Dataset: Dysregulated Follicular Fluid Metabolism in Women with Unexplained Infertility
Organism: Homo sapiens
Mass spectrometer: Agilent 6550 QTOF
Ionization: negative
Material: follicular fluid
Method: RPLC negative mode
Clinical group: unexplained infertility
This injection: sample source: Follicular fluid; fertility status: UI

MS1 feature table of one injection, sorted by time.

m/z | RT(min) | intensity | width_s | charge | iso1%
405.1503 | 5.16 | 7.0e2 | 20 | - | -
267.8404 | 5.16 | 6.5e2 | 36 | - | -
487.0056 | 5.16 | 5.9e2 | 14 | - | -
344.9906 | 5.20 | 1.3e3 | 31 | - | -
329.1682 | 5.20 | 1.1e3 | 16 | - | -
341.1916 | 5.20 | 4.6e2 | 16 | - | -
195.1361 | 5.20 | 4.5e2 | 26 | - | -
450.2237 | 5.20 | 4.0e2 | 15 | - | -
253.1387 | 5.23 | 2.0e3 | 19 | - | -
276.9864 | 5.23 | 1.2e3 | 57 | - | -
272.9898 | 5.23 | 1.1e3 | 53 | - | -
258.9897 | 5.23 | 1.0e3 | 29 | - | -
182.9858 | 5.23 | 1.0e3 | 28 | - | -
214.9874 | 5.23 | 9.6e2 | 15 | - | -
207.0009 | 5.23 | 7.6e2 | 15 | - | -
405.1859 | 5.23 | 6.8e2 | 17 | - | -
499.0019 | 5.23 | 6.2e2 | 24 | - | -
281.2434 | 5.23 | 4.6e2 | 30 | - | -
111.0041 | 5.23 | 4.5e2 | 25 | - | -
341.1521 | 5.23 | 4.3e2 | 14 | - | -
600.1126 | 5.23 | 4.2e2 | 22 | - | -
513.0033 | 5.23 | 4.1e2 | 15 | - | -
509.0285 | 5.23 | 3.7e2 | 10 | - | -
209.1499 | 5.27 | 3.1e3 | 19 | - | -
318.9889 | 5.27 | 1.6e3 | 38 | - | -
302.9874 | 5.27 | 1.3e3 | 13 | - | -
330.9743 | 5.27 | 1.2e3 | 13 | - | -
310.9870 | 5.27 | 1.1e3 | 31 | - | -
384.9933 | 5.27 | 1.0e3 | 34 | - | -
420.9966 | 5.27 | 9.7e2 | 20 | - | -
154.9229 | 5.27 | 8.8e2 | 9 | - | -
188.9936 | 5.27 | 8.5e2 | 66 | - | -
466.9987 | 5.27 | 7.6e2 | 16 | - | -
329.1220 | 5.27 | 7.0e2 | 17 | - | -
492.9909 | 5.27 | 6.4e2 | 13 | - | -
253.8184 | 5.27 | 6.2e2 | 21 | - | -
218.9258 | 5.27 | 4.7e2 | 23 | - | -
208.8413 | 5.27 | 3.9e2 | 22 | - | -
193.0825 | 5.29 | 1.6e3 | 175 | - | -
290.9820 | 5.29 | 1.2e3 | 30 | - | -
220.1425 | 5.29 | 7.6e2 | 12 | - | -
188.9921 | 5.29 | 6.9e2 | 25 | - | -
205.0050 | 5.29 | 6.7e2 | 12 | - | -
339.1729 | 5.29 | 5.9e2 | 16 | - | -
229.9920 | 5.31 | 1.3e3 | 14 | - | -
316.9819 | 5.31 | 1.3e3 | 20 | - | -
392.9928 | 5.31 | 1.1e3 | 13 | - | -
450.9930 | 5.31 | 1.1e3 | 15 | - | -
190.9901 | 5.31 | 9.8e2 | 77 | - | -
484.9998 | 5.31 | 7.3e2 | 33 | - | -
511.0141 | 5.31 | 6.3e2 | 10 | - | -
207.0987 | 5.31 | 6.2e2 | 59 | - | -
491.0247 | 5.31 | 5.0e2 | 7 | - | -
507.2438 | 5.31 | 4.6e2 | 19 | - | -
383.1862 | 5.34 | 2.5e3 | 11 | - | -
385.1627 | 5.34 | 1.0e3 | 59 | - | -
382.0611 | 5.34 | 8.9e2 | 23 | - | -
244.9978 | 5.34 | 7.9e2 | 20 | - | -
477.9925 | 5.34 | 6.9e2 | 33 | - | -
451.0290 | 5.34 | 6.5e2 | 18 | - | -
501.0043 | 5.34 | 6.4e2 | 12 | - | -
242.1711 | 5.36 | 1.9e3 | 27 | - | -
463.0112 | 5.36 | 1.0e3 | 23 | - | -
474.9969 | 5.36 | 8.6e2 | 10 | - | -
453.0012 | 5.36 | 8.0e2 | 43 | - | -
159.8541 | 5.36 | 7.8e2 | 7 | - | -
171.0152 | 5.36 | 6.4e2 | 19 | - | -
112.9032 | 5.36 | 5.7e2 | 14 | - | -
380.9937 | 5.40 | 1.1e3 | 28 | - | -
138.9170 | 5.40 | 1.1e3 | 172 | - | -
222.9945 | 5.40 | 1.1e3 | 30 | - | -
385.1548 | 5.40 | 9.5e2 | 16 | - | -
424.9965 | 5.40 | 8.8e2 | 27 | - | -
456.9990 | 5.40 | 8.5e2 | 22 | - | -
206.9854 | 5.40 | 8.0e2 | 21 | - | -
263.0075 | 5.40 | 7.8e2 | 31 | - | -
485.0052 | 5.40 | 6.0e2 | 7 | - | -
595.2728 | 5.40 | 5.8e2 | 10 | - | -
507.0058 | 5.40 | 5.7e2 | 23 | - | -
196.9401 | 5.40 | 4.9e2 | 25 | - | -
280.9897 | 5.41 | 1.5e3 | 18 | - | -
427.0016 | 5.41 | 1.1e3 | 18 | - | -
434.0000 | 5.41 | 9.3e2 | 54 | - | -
176.9930 | 5.41 | 9.1e2 | 15 | - | -
172.9222 | 5.41 | 8.1e2 | 62 | - | -
489.1842 | 5.41 | 6.5e2 | 21 | - | -
433.0412 | 5.41 | 6.3e2 | 10 | - | -
489.0050 | 5.41 | 6.3e2 | 15 | - | -
303.1537 | 5.41 | 5.4e2 | 27 | - | -
170.8675 | 5.41 | 3.5e2 | 9 | - | -
248.9876 | 5.46 | 1.4e3 | 15 | - | -
320.9911 | 5.46 | 1.3e3 | 23 | - | -
285.1206 | 5.46 | 9.7e2 | 40 | - | -
518.9967 | 5.46 | 6.0e2 | 33 | - | -
525.0096 | 5.46 | 5.9e2 | 12 | - | -
531.0012 | 5.46 | 5.2e2 | 24 | - | -
344.9877 | 5.48 | 1.5e3 | 24 | - | -
405.0045 | 5.48 | 1.2e3 | 16 | - | -
428.9981 | 5.48 | 1.1e3 | 28 | - | -
168.9874 | 5.48 | 1.1e3 | 44 | - | -
317.1696 | 5.48 | 9.6e2 | 19 | - | -
482.9995 | 5.48 | 8.8e2 | 41 | - | -
759.2585 | 5.48 | 8.7e2 | 21 | - | -
445.1771 | 5.48 | 7.5e2 | 8 | - | -
531.2830 | 5.48 | 6.6e2 | 18 | - | -
182.9515 | 5.48 | 6.5e2 | 29 | - | -
543.0091 | 5.48 | 6.0e2 | 17 | - | -
256.7637 | 5.48 | 5.2e2 | 13 | - | -
191.0107 | 5.48 | 5.1e2 | 29 | - | -
270.7933 | 5.48 | 4.8e2 | 28 | - | -
535.0089 | 5.48 | 3.7e2 | 25 | - | -
230.9818 | 5.51 | 1.5e3 | 36 | - | -
322.9915 | 5.51 | 1.5e3 | 51 | - | -
402.9947 | 5.51 | 1.4e3 | 35 | - | -
230.9997 | 5.51 | 1.2e3 | 30 | - | -
410.9974 | 5.51 | 1.1e3 | 21 | - | -
449.0021 | 5.51 | 1.1e3 | 13 | - | -
413.0013 | 5.51 | 1.0e3 | 31 | - | -
475.9957 | 5.51 | 9.8e2 | 27 | - | -
241.0058 | 5.51 | 8.1e2 | 11 | - | -
154.9421 | 5.51 | 7.4e2 | 14 | - | -
527.0149 | 5.51 | 6.0e2 | 16 | - | -
203.8300 | 5.51 | 5.6e2 | 33 | - | -
229.0491 | 5.51 | 5.4e2 | 51 | - | -
479.9915 | 5.51 | 5.0e2 | 18 | - | -
541.2064 | 5.55 | 1.6e3 | 23 | 1 | 35
264.9838 | 5.55 | 1.5e3 | 18 | - | -
178.9878 | 5.55 | 1.5e3 | 24 | - | -
125.8694 | 5.55 | 1.2e3 | 148 | - | -
300.9933 | 5.55 | 1.2e3 | 18 | - | -
291.0003 | 5.55 | 1.0e3 | 18 | - | -
488.9973 | 5.55 | 9.2e2 | 18 | - | -
515.0057 | 5.55 | 8.6e2 | 20 | - | -
494.0383 | 5.55 | 5.4e2 | 11 | - | -
415.0478 | 5.55 | 5.4e2 | 15 | - | -
505.2295 | 5.59 | 5.3e3 | 22 | 1 | 34
326.1325 | 5.59 | 4.6e3 | 16 | 1 | 20
310.1028 | 5.59 | 3.9e3 | 16 | 1 | 24
434.0835 | 5.59 | 2.6e3 | 16 | - | -
436.0799 | 5.59 | 1.7e3 | 16 | - | -
294.9833 | 5.59 | 1.3e3 | 19 | - | -
144.9888 | 5.59 | 7.9e2 | 33 | - | -
450.0472 | 5.59 | 7.6e2 | 16 | - | -
121.0265 | 5.59 | 7.5e2 | 35 | - | -
681.3101 | 5.59 | 7.5e2 | 9 | - | -
456.0647 | 5.59 | 7.3e2 | 11 | - | -
492.0389 | 5.59 | 7.2e2 | 14 | - | -
267.0605 | 5.59 | 5.4e2 | 9 | - | -
386.1546 | 5.61 | 3.6e3 | 16 | 1 | 29
563.1863 | 5.61 | 1.5e3 | 22 | 1 | 36
360.9962 | 5.61 | 1.5e3 | 39 | - | -
224.0433 | 5.61 | 1.5e3 | 19 | - | -
276.9897 | 5.61 | 1.3e3 | 23 | - | -
392.9972 | 5.61 | 1.2e3 | 18 | - | -
224.9911 | 5.61 | 1.1e3 | 72 | - | -
168.9453 | 5.61 | 1.1e3 | 217 | - | -
164.9897 | 5.61 | 9.2e2 | 39 | - | -
152.8788 | 5.61 | 8.4e2 | 40 | - | -
510.0048 | 5.61 | 6.6e2 | 17 | - | -
508.0067 | 5.61 | 6.5e2 | 16 | - | -
424.1377 | 5.61 | 6.2e2 | 27 | - | -
120.9342 | 5.61 | 5.7e2 | 51 | - | -
516.0163 | 5.61 | 5.0e2 | 20 | - | -
421.1353 | 5.64 | 4.5e3 | 28 | 1 | 27
354.9924 | 5.64 | 1.4e3 | 38 | - | -
452.9980 | 5.64 | 1.1e3 | 12 | - | -
456.9936 | 5.64 | 1.0e3 | 21 | - | -
224.8439 | 5.64 | 9.7e2 | 93 | - | -
448.2064 | 5.64 | 8.6e2 | 24 | - | -
208.9825 | 5.64 | 8.5e2 | 23 | - | -
431.1563 | 5.64 | 8.4e2 | 11 | - | -
506.1693 | 5.64 | 7.5e2 | 21 | - | -
165.8350 | 5.64 | 6.7e2 | 15 | - | -
441.1045 | 5.64 | 6.0e2 | 35 | - | -
444.1113 | 5.64 | 5.4e2 | 14 | - | -
146.0226 | 5.64 | 3.6e2 | 20 | - | -
427.2099 | 5.66 | 2.6e3 | 11 | - | -
338.9938 | 5.66 | 1.8e3 | 24 | - | -
322.9858 | 5.66 | 1.5e3 | 30 | - | -
511.2331 | 5.66 | 1.2e3 | 12 | - | -
278.9349 | 5.66 | 5.6e2 | 25 | - | -
493.0435 | 5.66 | 5.4e2 | 20 | - | -
529.0017 | 5.66 | 4.8e2 | 41 | - | -
547.0091 | 5.66 | 4.5e2 | 25 | - | -
345.1413 | 5.70 | 2.0e3 | 24 | - | -
374.9900 | 5.70 | 1.4e3 | 52 | - | -
450.9952 | 5.70 | 1.4e3 | 16 | - | -
194.9864 | 5.70 | 1.2e3 | 9 | - | -
384.2431 | 5.70 | 1.0e3 | 12 | - | -
159.8555 | 5.70 | 9.6e2 | 11 | - | -
619.3280 | 5.70 | 9.1e2 | 14 | - | -
432.0040 | 5.70 | 7.8e2 | 51 | - | -
503.0027 | 5.70 | 7.6e2 | 24 | - | -
367.1172 | 5.70 | 6.5e2 | 14 | - | -
509.0019 | 5.70 | 6.3e2 | 17 | - | -
148.9467 | 5.70 | 6.1e2 | 72 | - | -
104.9928 | 5.70 | 5.6e2 | 42 | - | -
306.9891 | 5.74 | 1.6e3 | 29 | - | -
146.9835 | 5.74 | 1.1e3 | 50 | - | -
446.9959 | 5.74 | 1.0e3 | 25 | - | -
